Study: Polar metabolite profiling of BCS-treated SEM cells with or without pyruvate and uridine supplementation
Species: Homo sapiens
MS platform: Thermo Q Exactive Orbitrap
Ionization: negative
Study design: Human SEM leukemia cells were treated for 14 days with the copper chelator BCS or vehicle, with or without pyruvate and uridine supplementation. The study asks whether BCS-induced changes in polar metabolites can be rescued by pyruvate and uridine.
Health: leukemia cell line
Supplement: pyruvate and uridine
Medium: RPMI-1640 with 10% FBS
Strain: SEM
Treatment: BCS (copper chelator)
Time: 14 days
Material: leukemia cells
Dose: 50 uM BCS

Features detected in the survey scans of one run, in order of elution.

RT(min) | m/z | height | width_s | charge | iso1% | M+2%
9.61 | 412.064 | 6.7e4 | 6 | - | - | -
9.61 | 356.977 | 5.9e4 | 10 | - | - | -
9.61 | 167.037 | 5.8e4 | 9 | - | - | -
9.61 | 383.084 | 5.8e4 | 4 | - | - | -
9.61 | 390.981 | 5.6e4 | 6 | - | - | -
9.61 | 125.007 | 5.4e4 | 7 | - | - | -
9.61 | 502.980 | 5.4e4 | 6 | - | - | -
9.61 | 261.062 | 5.4e4 | 9 | - | - | -
9.61 | 273.092 | 5.4e4 | 9 | - | - | -
9.61 | 370.060 | 5.4e4 | 12 | - | - | -
9.63 | 306.985 | 1.1e6 | 3 | 1 | 10 | 8
9.63 | 143.108 | 9.7e5 | 28 | - | - | -
9.63 | 257.981 | 8.9e5 | 2 | 1 | 22 | 17
9.63 | 80.965 | 6.9e5 | 230 | - | - | -
9.63 | 364.991 | 5.7e5 | 3 | 1 | 14 | -
9.63 | 570.998 | 3.2e5 | 3 | - | - | -
9.63 | 147.043 | 1.8e5 | 10 | - | - | -
9.63 | 138.986 | 1.7e5 | 6 | - | - | -
9.63 | 339.057 | 1.6e5 | 15 | - | - | -
9.63 | 426.937 | 1.5e5 | 3 | - | - | -
9.63 | 229.959 | 1.2e5 | 3 | - | - | -
9.63 | 360.026 | 8.9e4 | 11 | - | - | -
9.63 | 294.083 | 8.1e4 | 12 | - | - | -
9.63 | 372.039 | 8.0e4 | 12 | - | - | -
9.63 | 114.056 | 7.9e4 | 7 | - | - | -
9.63 | 349.059 | 7.0e4 | 13 | - | - | -
9.63 | 337.012 | 6.0e4 | 33 | - | - | -
9.63 | 223.134 | 6.0e4 | 13 | - | - | -
9.63 | 260.992 | 6.0e4 | 5 | - | - | -
9.65 | 112.988 | 8.8e5 | 6 | - | - | -
9.65 | 168.028 | 5.0e5 | 13 | - | - | -
9.65 | 165.019 | 4.3e5 | 507 | - | - | -
9.65 | 185.969 | 1.1e5 | 21 | - | - | -
9.65 | 337.063 | 7.3e4 | 9 | - | - | -
9.65 | 232.946 | 6.4e4 | 8 | - | - | -
9.65 | 201.077 | 5.9e4 | 15 | - | - | -
9.65 | 333.077 | 5.7e4 | 13 | - | - | -
9.68 | 185.082 | 1.6e5 | 169 | - | - | -
9.68 | 329.112 | 1.5e5 | 7 | - | - | -
9.68 | 186.953 | 9.0e4 | 12 | - | - | -
